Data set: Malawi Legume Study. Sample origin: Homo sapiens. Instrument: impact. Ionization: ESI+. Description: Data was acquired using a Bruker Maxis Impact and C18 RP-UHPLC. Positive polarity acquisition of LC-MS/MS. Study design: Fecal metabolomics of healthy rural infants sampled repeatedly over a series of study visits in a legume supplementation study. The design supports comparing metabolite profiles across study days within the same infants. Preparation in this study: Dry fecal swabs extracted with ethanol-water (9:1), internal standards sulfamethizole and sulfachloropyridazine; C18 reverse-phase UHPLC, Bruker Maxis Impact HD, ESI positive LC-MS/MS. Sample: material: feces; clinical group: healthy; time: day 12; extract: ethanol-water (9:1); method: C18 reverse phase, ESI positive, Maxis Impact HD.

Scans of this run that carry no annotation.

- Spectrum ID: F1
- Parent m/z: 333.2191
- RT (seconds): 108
# Peak m/z | norm. int.
84.082 | 44
93.101 | 36
105.031 | 41
107.052 | 53
149.060 | 442
150.063 | 48
206.118 | 864
207.123 | 104
275.142 | 59
275.174 | 999
276.178 | 212
331.188 | 37
333.219 | 822
END

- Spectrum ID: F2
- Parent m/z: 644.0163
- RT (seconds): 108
# Peak m/z | norm. int.
137.931 | 27
247.929 | 20
253.038 | 22
268.922 | 18
272.941 | 23
273.094 | 25
318.998 | 20
354.761 | 19
384.202 | 30
435.983 | 30
476.008 | 19
519.980 | 21
536.294 | 24
549.471 | 21
562.007 | 21
602.017 | 75
603.026 | 34
622.015 | 22
631.004 | 28
640.997 | 105
641.501 | 46
644.009 | 999
END

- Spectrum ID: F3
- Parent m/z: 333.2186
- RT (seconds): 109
# Peak m/z | norm. int.
84.081 | 59
149.059 | 420
206.118 | 999
207.119 | 147
275.175 | 793
276.180 | 129
277.180 | 42
333.217 | 746
END

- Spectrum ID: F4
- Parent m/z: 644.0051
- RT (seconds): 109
# Peak m/z | norm. int.
247.934 | 36
281.028 | 22
296.041 | 23
300.057 | 22
331.944 | 24
391.965 | 27
403.049 | 21
404.175 | 23
451.409 | 29
475.996 | 36
486.153 | 23
538.010 | 35
568.172 | 21
582.010 | 28
602.026 | 163
603.020 | 33
637.968 | 25
640.995 | 82
641.578 | 25
642.001 | 21
642.270 | 21
644.010 | 999
END

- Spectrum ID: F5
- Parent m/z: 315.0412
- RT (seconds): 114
# Peak m/z | norm. int.
90.052 | 40
105.034 | 157
107.040 | 40
110.067 | 35
116.069 | 44
149.002 | 57
149.027 | 47
149.060 | 999
150.061 | 100
177.039 | 54
187.002 | 40
209.011 | 37
212.045 | 45
225.066 | 52
230.088 | 42
235.049 | 42
257.039 | 87
258.032 | 44
265.034 | 37
275.029 | 44
286.020 | 50
287.038 | 85
END

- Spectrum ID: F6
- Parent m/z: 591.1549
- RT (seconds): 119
# Peak m/z | norm. int.
175.063 | 65
198.048 | 62
243.061 | 65
278.973 | 83
282.080 | 89
284.991 | 89
287.078 | 65
311.072 | 98
313.089 | 68
315.102 | 98
317.113 | 62
333.970 | 62
342.065 | 86
377.103 | 71
416.883 | 62
474.733 | 89
480.391 | 95
487.147 | 189
531.140 | 86
532.090 | 68
572.226 | 71
591.154 | 999
END

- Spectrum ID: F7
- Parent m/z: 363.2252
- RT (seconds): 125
# Peak m/z | norm. int.
137.057 | 473
149.055 | 109
164.077 | 194
177.079 | 105
179.069 | 170
188.028 | 162
206.120 | 324
236.126 | 890
270.188 | 109
275.137 | 117
275.174 | 259
275.944 | 113
276.177 | 117
291.140 | 113
291.212 | 158
301.067 | 101
305.187 | 999
306.188 | 360
306.843 | 121
316.659 | 113
344.204 | 101
347.082 | 158
END

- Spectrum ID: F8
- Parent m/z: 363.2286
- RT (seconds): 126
# Peak m/z | norm. int.
137.059 | 226
219.072 | 90
235.070 | 107
235.830 | 156
236.126 | 999
237.133 | 306
247.048 | 107
270.031 | 103
275.045 | 90
280.951 | 100
298.096 | 100
305.152 | 133
305.186 | 506
305.795 | 93
306.183 | 117
316.980 | 83
319.020 | 80
323.073 | 80
345.000 | 90
357.246 | 103
361.250 | 83
363.226 | 793
END

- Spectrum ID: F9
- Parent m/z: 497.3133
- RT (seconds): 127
# Peak m/z | norm. int.
84.081 | 59
98.973 | 68
129.140 | 57
155.116 | 72
172.973 | 72
204.092 | 50
211.030 | 68
211.072 | 72
263.111 | 55
321.100 | 55
331.241 | 72
362.246 | 125
374.002 | 53
377.256 | 72
409.245 | 77
422.182 | 79
425.144 | 57
435.119 | 55
450.994 | 57
476.094 | 61
495.295 | 215
497.313 | 999
END

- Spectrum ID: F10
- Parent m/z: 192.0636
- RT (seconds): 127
# Peak m/z | norm. int.
102.055 | 50
128.052 | 94
129.056 | 54
132.034 | 32
133.047 | 54
133.101 | 60
135.041 | 97
146.039 | 147
146.060 | 999
147.061 | 181
169.064 | 62
174.055 | 376
175.061 | 36
183.780 | 72
192.064 | 231
END

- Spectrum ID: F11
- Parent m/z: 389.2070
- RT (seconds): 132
# Peak m/z | norm. int.
121.062 | 54
149.058 | 42
193.120 | 39
206.118 | 999
207.113 | 82
210.112 | 81
214.047 | 56
217.113 | 32
224.129 | 42
250.026 | 31
270.136 | 41
275.176 | 604
276.177 | 85
277.111 | 35
315.153 | 31
344.006 | 35
350.157 | 34
358.005 | 31
362.153 | 31
369.101 | 31
372.226 | 32
389.209 | 942
END

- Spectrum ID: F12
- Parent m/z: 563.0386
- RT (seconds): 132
# Peak m/z | norm. int.
156.012 | 93
164.073 | 105
166.086 | 61
184.945 | 71
190.042 | 76
211.158 | 98
220.027 | 64
271.029 | 83
291.112 | 71
292.954 | 73
293.012 | 999
294.029 | 125
311.025 | 108
312.132 | 86
326.189 | 93
337.113 | 78
363.005 | 108
407.154 | 64
503.502 | 64
505.097 | 66
507.291 | 71
544.621 | 91
END

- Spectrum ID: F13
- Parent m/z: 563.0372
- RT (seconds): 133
# Peak m/z | norm. int.
156.008 | 46
178.031 | 40
213.100 | 45
216.121 | 40
236.124 | 50
268.985 | 41
279.346 | 51
292.940 | 48
293.014 | 999
294.018 | 116
295.013 | 149
308.990 | 46
311.026 | 50
323.923 | 43
337.104 | 65
345.000 | 46
379.041 | 46
388.023 | 56
439.190 | 51
440.180 | 41
448.723 | 53
462.002 | 45
END

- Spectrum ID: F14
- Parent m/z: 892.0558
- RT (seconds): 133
# Peak m/z | norm. int.
156.010 | 260
271.030 | 384
272.038 | 52
273.030 | 77
393.962 | 31
413.968 | 31
475.989 | 30
540.010 | 99
558.016 | 40
622.030 | 999
623.034 | 99
624.025 | 36
END

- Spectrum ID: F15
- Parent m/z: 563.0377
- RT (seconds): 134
# Peak m/z | norm. int.
116.029 | 65
151.004 | 53
173.066 | 55
251.064 | 63
255.048 | 80
271.029 | 88
272.035 | 72
286.903 | 65
292.971 | 70
293.014 | 999
294.015 | 246
295.009 | 135
295.116 | 96
295.152 | 94
311.025 | 92
344.992 | 59
400.982 | 65
427.122 | 57
444.111 | 53
469.956 | 53
531.961 | 57
553.247 | 55
END

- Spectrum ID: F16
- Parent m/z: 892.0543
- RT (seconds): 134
# Peak m/z | norm. int.
156.012 | 235
183.926 | 32
271.030 | 468
272.034 | 52
273.026 | 41
391.965 | 31
475.994 | 51
558.015 | 51
622.028 | 999
623.034 | 120
624.030 | 34
END

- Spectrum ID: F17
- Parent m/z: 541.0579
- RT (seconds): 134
# Peak m/z | norm. int.
116.028 | 61
141.085 | 93
155.118 | 87
156.011 | 932
181.022 | 84
183.117 | 64
267.069 | 67
267.938 | 70
269.170 | 64
270.979 | 96
271.032 | 999
272.032 | 239
273.024 | 288
286.047 | 67
326.118 | 70
338.144 | 117
443.166 | 73
447.247 | 64
462.112 | 114
482.266 | 67
482.755 | 64
493.039 | 102
END

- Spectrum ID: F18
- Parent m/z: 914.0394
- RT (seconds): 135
# Peak m/z | norm. int.
289.228 | 65
293.012 | 999
295.099 | 82
311.027 | 179
404.032 | 72
466.027 | 99
531.526 | 85
563.035 | 87
582.448 | 94
605.088 | 72
611.255 | 62
644.026 | 112
654.180 | 62
657.010 | 65
748.495 | 80
750.608 | 77
759.863 | 67
770.041 | 65
783.036 | 72
801.144 | 87
842.414 | 67
901.194 | 72
END

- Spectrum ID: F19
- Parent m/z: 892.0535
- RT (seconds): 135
# Peak m/z | norm. int.
156.012 | 275
157.019 | 38
267.906 | 41
271.033 | 484
272.037 | 99
273.029 | 42
331.948 | 36
411.469 | 53
475.435 | 31
476.018 | 30
477.991 | 56
530.490 | 36
558.027 | 40
607.508 | 31
621.927 | 89
622.029 | 999
623.034 | 149
624.045 | 33
625.017 | 34
635.906 | 31
644.017 | 38
729.427 | 31
END

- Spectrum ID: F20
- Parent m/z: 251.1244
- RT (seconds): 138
# Peak m/z | norm. int.
160.093 | 65
174.074 | 65
177.022 | 127
177.064 | 62
179.038 | 52
187.076 | 44
188.110 | 73
192.114 | 65
195.040 | 47
200.995 | 52
213.043 | 52
215.020 | 49
217.021 | 62
230.200 | 52
233.118 | 88
235.095 | 47
241.027 | 73
247.089 | 60
251.127 | 999
END

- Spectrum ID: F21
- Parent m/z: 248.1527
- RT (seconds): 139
# Peak m/z | norm. int.
91.053 | 76
101.068 | 55
104.062 | 57
113.071 | 46
119.047 | 79
129.138 | 61
131.050 | 68
147.047 | 57
155.116 | 315
178.146 | 48
182.069 | 63
197.128 | 71
212.137 | 65
225.092 | 999
226.062 | 68
226.094 | 284
227.092 | 46
227.145 | 83
229.200 | 361
231.205 | 54
239.110 | 107
248.152 | 567
END

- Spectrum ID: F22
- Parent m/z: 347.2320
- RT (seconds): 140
# Peak m/z | norm. int.
121.061 | 46
137.059 | 88
165.054 | 41
175.109 | 56
180.062 | 52
188.126 | 82
191.134 | 41
196.068 | 52
206.117 | 999
207.120 | 108
229.997 | 42
246.098 | 46
247.106 | 41
247.919 | 52
275.173 | 463
276.182 | 126
277.183 | 46
322.868 | 47
326.896 | 41
345.051 | 59
345.181 | 78
347.232 | 391
END

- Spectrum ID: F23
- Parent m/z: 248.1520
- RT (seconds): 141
# Peak m/z | norm. int.
84.079 | 34
91.055 | 35
101.071 | 27
112.112 | 100
113.070 | 32
115.105 | 33
119.049 | 58
120.058 | 58
129.137 | 44
155.117 | 241
156.119 | 32
179.084 | 32
203.222 | 34
210.069 | 56
225.091 | 885
226.092 | 149
227.147 | 69
229.202 | 343
230.205 | 48
240.144 | 52
248.152 | 999
END

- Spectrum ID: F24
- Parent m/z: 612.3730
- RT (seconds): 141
# Peak m/z | norm. int.
118.084 | 999
119.094 | 196
169.028 | 90
172.107 | 100
204.089 | 87
213.134 | 96
226.083 | 84
241.017 | 72
305.938 | 90
329.054 | 72
340.157 | 72
358.220 | 75
368.134 | 90
393.045 | 90
430.476 | 90
495.288 | 243
496.300 | 152
576.556 | 81
588.286 | 96
591.262 | 118
601.762 | 78
612.366 | 318
END

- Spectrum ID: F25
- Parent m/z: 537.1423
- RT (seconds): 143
# Peak m/z | norm. int.
132.994 | 49
150.062 | 31
205.019 | 398
223.028 | 715
224.031 | 103
240.967 | 36
241.038 | 999
242.041 | 80
259.050 | 199
260.050 | 59
357.135 | 41
371.080 | 745
372.085 | 135
389.090 | 916
390.095 | 207
391.113 | 32
412.106 | 43
533.049 | 32
END

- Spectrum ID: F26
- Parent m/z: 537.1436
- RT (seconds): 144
# Peak m/z | norm. int.
187.004 | 106
191.016 | 30
205.015 | 273
223.028 | 716
224.034 | 91
241.038 | 999
242.042 | 46
243.032 | 33
259.048 | 86
283.068 | 33
306.377 | 33
371.079 | 633
372.087 | 143
377.180 | 33
389.090 | 705
390.095 | 208
391.085 | 36
412.100 | 54
END

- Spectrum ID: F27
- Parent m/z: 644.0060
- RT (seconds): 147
# Peak m/z | norm. int.
213.100 | 28
270.986 | 34
298.991 | 27
311.949 | 32
335.112 | 37
335.189 | 30
359.167 | 31
371.064 | 29
386.060 | 29
512.898 | 29
521.093 | 34
536.055 | 30
536.675 | 29
538.021 | 31
543.256 | 38
549.237 | 28
582.022 | 31
602.017 | 169
603.022 | 55
608.554 | 31
641.017 | 144
644.010 | 999
END

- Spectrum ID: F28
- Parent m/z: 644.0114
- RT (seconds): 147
# Peak m/z | norm. int.
133.047 | 22
206.970 | 19
217.047 | 18
242.938 | 17
254.926 | 16
346.018 | 15
404.876 | 17
433.977 | 16
471.033 | 17
516.255 | 17
538.080 | 19
540.047 | 18
587.242 | 15
602.028 | 97
603.026 | 37
622.025 | 18
639.939 | 15
641.004 | 185
641.421 | 16
641.508 | 88
642.000 | 25
644.010 | 999
END

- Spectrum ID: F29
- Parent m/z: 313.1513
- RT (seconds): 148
# Peak m/z | norm. int.
101.101 | 45
109.062 | 52
125.985 | 75
147.042 | 54
149.059 | 999
172.945 | 84
181.063 | 48
185.001 | 41
193.087 | 54
198.064 | 54
203.136 | 68
205.129 | 82
207.014 | 57
217.038 | 54
227.004 | 43
235.104 | 66
243.064 | 41
249.026 | 41
291.902 | 70
297.230 | 45
311.249 | 59
313.155 | 430
END

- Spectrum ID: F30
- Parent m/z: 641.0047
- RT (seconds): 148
# Peak m/z | norm. int.
121.100 | 203
125.987 | 217
146.083 | 224
157.097 | 196
181.101 | 182
206.969 | 182
212.918 | 210
236.134 | 238
247.934 | 230
332.169 | 280
340.918 | 203
349.018 | 210
414.048 | 217
422.102 | 210
543.018 | 203
548.750 | 203
562.004 | 280
601.833 | 238
602.027 | 482
602.589 | 210
617.964 | 238
641.006 | 999
END

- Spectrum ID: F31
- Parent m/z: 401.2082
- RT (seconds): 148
# Peak m/z | norm. int.
140.068 | 32
149.063 | 51
151.075 | 54
151.977 | 31
179.069 | 35
206.043 | 25
206.118 | 758
207.119 | 96
236.133 | 41
245.940 | 26
246.926 | 34
275.114 | 25
275.176 | 482
276.174 | 72
367.006 | 59
377.005 | 43
378.011 | 55
381.013 | 28
391.025 | 37
394.186 | 25
399.310 | 46
401.208 | 999
END

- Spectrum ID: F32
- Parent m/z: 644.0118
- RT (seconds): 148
# Peak m/z | norm. int.
228.983 | 26
246.923 | 28
290.071 | 26
319.012 | 31
349.004 | 26
355.960 | 27
356.035 | 27
455.983 | 28
460.965 | 26
482.207 | 26
495.310 | 26
540.006 | 35
541.213 | 26
582.013 | 51
602.023 | 153
621.783 | 30
622.033 | 32
640.910 | 41
641.004 | 233
641.500 | 59
642.009 | 38
644.009 | 999
END

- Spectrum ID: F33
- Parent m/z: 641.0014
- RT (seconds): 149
# Peak m/z | norm. int.
149.061 | 159
218.950 | 170
254.922 | 335
265.089 | 170
291.993 | 170
309.952 | 335
313.347 | 200
393.975 | 217
452.191 | 188
455.993 | 359
495.274 | 200
530.004 | 159
540.005 | 188
542.008 | 370
550.680 | 159
558.091 | 165
582.018 | 170
602.024 | 876
611.931 | 165
620.305 | 159
622.022 | 264
641.005 | 999
END

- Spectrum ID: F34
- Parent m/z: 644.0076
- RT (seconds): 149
# Peak m/z | norm. int.
124.085 | 43
183.957 | 67
212.916 | 43
293.933 | 40
310.917 | 39
332.934 | 39
333.201 | 46
348.412 | 46
368.001 | 42
379.120 | 37
382.034 | 40
393.968 | 48
399.044 | 75
414.237 | 40
475.989 | 45
480.532 | 45
539.994 | 37
602.025 | 184
603.020 | 73
641.000 | 184
641.492 | 64
644.012 | 999
END

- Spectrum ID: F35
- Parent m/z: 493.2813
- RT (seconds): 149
# Peak m/z | norm. int.
112.109 | 56
120.054 | 56
155.117 | 209
206.120 | 53
214.194 | 102
223.079 | 53
225.093 | 87
229.201 | 68
251.070 | 109
251.106 | 53
265.087 | 218
318.225 | 64
348.156 | 88
362.227 | 49
405.045 | 50
421.217 | 75
422.684 | 54
466.265 | 113
476.252 | 99
478.263 | 89
479.273 | 49
493.285 | 999
END

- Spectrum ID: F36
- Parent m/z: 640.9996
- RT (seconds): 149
# Peak m/z | norm. int.
85.027 | 98
86.099 | 91
132.826 | 102
186.082 | 88
247.925 | 95
257.070 | 105
297.119 | 112
311.955 | 91
311.995 | 98
323.255 | 98
324.042 | 105
333.167 | 102
347.071 | 108
401.960 | 108
499.096 | 105
517.996 | 105
521.768 | 91
540.015 | 105
602.022 | 901
622.064 | 98
637.978 | 95
641.005 | 999
END

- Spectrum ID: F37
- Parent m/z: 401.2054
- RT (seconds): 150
# Peak m/z | norm. int.
126.056 | 34
127.123 | 54
133.970 | 38
149.060 | 51
171.052 | 36
175.036 | 36
177.022 | 44
179.018 | 36
179.074 | 66
206.117 | 622
254.932 | 54
275.175 | 619
276.177 | 67
346.991 | 34
366.006 | 34
367.010 | 38
377.012 | 58
382.012 | 102
384.178 | 39
391.020 | 38
399.312 | 79
401.206 | 999
END

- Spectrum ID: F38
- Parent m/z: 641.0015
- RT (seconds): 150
# Peak m/z | norm. int.
107.084 | 243
157.133 | 201
165.000 | 344
232.920 | 243
244.095 | 227
271.085 | 201
278.002 | 285
306.941 | 218
313.939 | 218
339.112 | 420
369.015 | 227
415.132 | 235
465.179 | 210
469.984 | 210
500.869 | 218
511.071 | 227
518.468 | 235
521.711 | 243
593.012 | 403
602.020 | 999
637.807 | 252
641.009 | 814
END

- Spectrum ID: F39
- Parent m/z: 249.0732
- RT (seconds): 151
# Peak m/z | norm. int.
99.048 | 47
112.110 | 49
119.049 | 50
120.040 | 45
136.072 | 54
145.026 | 49
155.119 | 151
169.060 | 43
175.051 | 58
200.075 | 45
202.102 | 54
210.111 | 41
218.133 | 52
225.050 | 58
225.095 | 99
229.197 | 112
231.126 | 54
237.093 | 63
239.147 | 52
240.141 | 63
247.141 | 81
249.071 | 999
END

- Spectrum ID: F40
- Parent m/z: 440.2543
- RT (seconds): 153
# Peak m/z | norm. int.
117.879 | 63
119.053 | 63
120.073 | 65
147.044 | 412
203.118 | 63
206.117 | 691
214.927 | 67
218.095 | 76
237.094 | 69
241.087 | 59
276.023 | 61
276.203 | 59
277.187 | 297
294.219 | 509
295.222 | 100
296.221 | 69
301.056 | 95
314.084 | 72
402.157 | 65
403.002 | 65
438.245 | 76
440.256 | 999
END

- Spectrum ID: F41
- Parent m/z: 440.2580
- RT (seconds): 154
# Peak m/z | norm. int.
119.048 | 84
147.043 | 168
152.074 | 75
204.099 | 81
206.118 | 263
223.145 | 43
248.075 | 30
271.015 | 35
272.083 | 35
277.187 | 180
278.203 | 37
294.182 | 33
294.221 | 275
294.952 | 41
295.227 | 41
321.001 | 30
341.116 | 44
373.661 | 38
407.227 | 36
423.212 | 36
438.241 | 37
440.255 | 999
END

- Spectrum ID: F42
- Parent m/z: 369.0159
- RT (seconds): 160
# Peak m/z | norm. int.
81.072 | 478
153.061 | 463
165.921 | 463
170.009 | 434
177.049 | 999
179.189 | 680
227.986 | 507
239.176 | 796
242.933 | 767
247.941 | 622
287.085 | 536
289.200 | 507
293.141 | 449
303.191 | 492
313.945 | 637
331.193 | 594
339.216 | 622
349.003 | 536
357.225 | 507
359.240 | 521
359.993 | 492
367.214 | 825
END

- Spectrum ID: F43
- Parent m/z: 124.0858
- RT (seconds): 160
# Peak m/z | norm. int.
79.054 | 130
84.961 | 59
105.033 | 53
124.087 | 999
END

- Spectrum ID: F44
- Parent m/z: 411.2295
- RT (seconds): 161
# Peak m/z | norm. int.
121.041 | 31
206.117 | 648
207.072 | 47
207.120 | 108
208.124 | 40
245.215 | 32
275.140 | 43
275.176 | 999
276.178 | 270
288.004 | 36
297.027 | 45
302.989 | 44
323.213 | 39
328.045 | 30
365.072 | 41
390.762 | 39
402.716 | 30
411.229 | 538
END

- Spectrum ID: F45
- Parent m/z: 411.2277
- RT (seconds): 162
# Peak m/z | norm. int.
206.117 | 437
207.123 | 93
275.131 | 43
275.175 | 999
276.178 | 142
409.181 | 31
411.229 | 301
END

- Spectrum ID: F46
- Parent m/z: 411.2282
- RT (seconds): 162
# Peak m/z | norm. int.
206.116 | 608
207.121 | 144
275.177 | 999
276.174 | 156
277.184 | 57
344.001 | 36
411.228 | 361
END

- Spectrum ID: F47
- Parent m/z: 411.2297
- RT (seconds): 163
# Peak m/z | norm. int.
86.989 | 50
115.086 | 44
149.063 | 92
173.016 | 50
177.018 | 37
191.025 | 59
205.061 | 47
205.130 | 42
206.116 | 772
207.122 | 180
213.009 | 37
231.039 | 36
267.188 | 37
275.177 | 999
276.175 | 135
277.177 | 70
354.094 | 37
358.163 | 45
375.014 | 44
390.189 | 62
398.005 | 72
411.226 | 338
END

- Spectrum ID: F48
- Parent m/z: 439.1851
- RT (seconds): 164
# Peak m/z | norm. int.
197.012 | 97
201.060 | 228
204.102 | 114
206.115 | 264
226.049 | 94
235.072 | 108
236.128 | 83
244.031 | 86
250.092 | 83
256.061 | 117
275.171 | 366
292.171 | 100
292.945 | 80
293.070 | 80
323.092 | 436
337.025 | 80
344.107 | 89
350.135 | 108
390.652 | 150
422.152 | 344
431.024 | 86
439.180 | 999
END

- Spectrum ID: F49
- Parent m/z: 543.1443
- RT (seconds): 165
# Peak m/z | norm. int.
89.053 | 85
102.019 | 85
165.052 | 122
205.050 | 173
228.116 | 82
249.158 | 72
265.036 | 101
267.032 | 69
275.109 | 69
299.039 | 82
355.206 | 85
390.993 | 77
401.103 | 80
422.160 | 112
452.995 | 69
465.195 | 207
497.146 | 72
525.046 | 74
525.134 | 205
540.183 | 101
541.206 | 173
543.142 | 999
END

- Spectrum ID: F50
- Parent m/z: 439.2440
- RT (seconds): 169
# Peak m/z | norm. int.
82.024 | 131
107.046 | 121
130.048 | 117
147.045 | 999
167.073 | 117
204.102 | 574
221.122 | 145
233.060 | 140
247.144 | 126
275.145 | 140
275.178 | 280
292.199 | 771
293.195 | 121
301.174 | 182
305.191 | 261
356.046 | 140
360.912 | 145
381.658 | 191
421.364 | 154
437.201 | 140
437.225 | 154
439.240 | 453
END

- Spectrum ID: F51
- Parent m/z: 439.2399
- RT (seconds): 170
# Peak m/z | norm. int.
136.009 | 173
147.042 | 999
158.999 | 134
176.996 | 178
204.102 | 712
205.112 | 168
227.077 | 129
256.058 | 267
276.182 | 124
291.052 | 124
292.161 | 168
292.203 | 771
294.213 | 138
317.172 | 124
368.161 | 158
380.862 | 193
394.003 | 124
397.230 | 158
419.161 | 163
430.220 | 129
437.228 | 213
437.252 | 188
END

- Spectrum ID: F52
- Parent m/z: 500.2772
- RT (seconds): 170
# Peak m/z | norm. int.
76.037 | 52
137.057 | 72
145.031 | 174
146.037 | 46
149.058 | 69
151.006 | 57
165.054 | 111
166.057 | 46
177.057 | 366
178.062 | 64
188.038 | 46
199.054 | 55
228.056 | 46
236.134 | 202
244.094 | 41
307.195 | 62
321.109 | 97
324.224 | 195
497.190 | 44
497.800 | 48
498.276 | 51
500.279 | 999
END

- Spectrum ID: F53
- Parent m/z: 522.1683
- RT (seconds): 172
# Peak m/z | norm. int.
123.044 | 328
165.054 | 999
166.056 | 138
321.098 | 96
322.097 | 44
339.108 | 35
503.153 | 141
504.157 | 52
END

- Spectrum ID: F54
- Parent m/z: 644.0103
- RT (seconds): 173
# Peak m/z | norm. int.
125.029 | 43
125.982 | 40
166.998 | 43
172.963 | 36
184.083 | 42
189.075 | 36
334.122 | 36
372.882 | 46
372.960 | 57
385.655 | 60
456.724 | 46
481.980 | 36
509.164 | 40
522.003 | 37
570.347 | 50
602.014 | 112
602.049 | 53
620.936 | 47
641.008 | 285
641.234 | 42
641.494 | 42
644.013 | 999
END

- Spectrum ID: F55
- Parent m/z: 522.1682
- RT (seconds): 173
# Peak m/z | norm. int.
111.045 | 54
123.045 | 196
137.058 | 32
165.054 | 999
166.057 | 135
321.098 | 113
322.103 | 40
503.156 | 98
END

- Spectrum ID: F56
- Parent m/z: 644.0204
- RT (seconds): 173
# Peak m/z | norm. int.
183.015 | 23
214.998 | 24
248.981 | 50
250.062 | 25
266.136 | 23
297.999 | 25
298.889 | 31
479.680 | 26
502.097 | 24
520.993 | 26
522.011 | 34
555.595 | 25
565.051 | 29
570.545 | 26
582.018 | 34
584.730 | 26
602.020 | 118
610.857 | 23
641.003 | 341
641.511 | 91
642.304 | 30
644.011 | 999
END

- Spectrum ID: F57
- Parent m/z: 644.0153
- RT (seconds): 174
# Peak m/z | norm. int.
177.053 | 32
184.006 | 21
194.993 | 23
204.960 | 27
237.799 | 30
288.931 | 30
353.070 | 23
432.502 | 22
482.172 | 25
529.097 | 23
539.939 | 24
543.150 | 23
580.884 | 23
586.072 | 29
589.574 | 25
591.954 | 23
602.021 | 130
619.968 | 25
641.006 | 196
641.257 | 23
641.509 | 50
644.011 | 999
END

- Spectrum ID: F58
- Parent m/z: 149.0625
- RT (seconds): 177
# Peak m/z | norm. int.
80.048 | 67
83.047 | 42
105.032 | 134
130.007 | 54
130.088 | 45
149.059 | 999
END

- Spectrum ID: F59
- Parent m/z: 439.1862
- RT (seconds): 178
# Peak m/z | norm. int.
137.057 | 210
160.921 | 95
201.051 | 393
229.157 | 138
263.070 | 144
286.980 | 121
323.097 | 190
328.002 | 134
337.171 | 95
341.100 | 98
349.127 | 95
350.009 | 95
358.041 | 105
379.959 | 95
394.164 | 95
422.164 | 183
426.491 | 95
428.890 | 138
433.176 | 115
436.734 | 138
437.236 | 121
439.192 | 999
END

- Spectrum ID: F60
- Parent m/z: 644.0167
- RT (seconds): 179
# Peak m/z | norm. int.
242.989 | 19
251.230 | 27
306.166 | 20
309.998 | 25
473.034 | 18
482.471 | 24
521.354 | 19
527.418 | 23
560.294 | 19
581.298 | 21
583.340 | 19
593.169 | 22
602.017 | 50
603.040 | 23
637.977 | 19
641.003 | 177
641.172 | 26
641.364 | 21
641.507 | 21
642.018 | 30
642.191 | 23
644.011 | 999
END
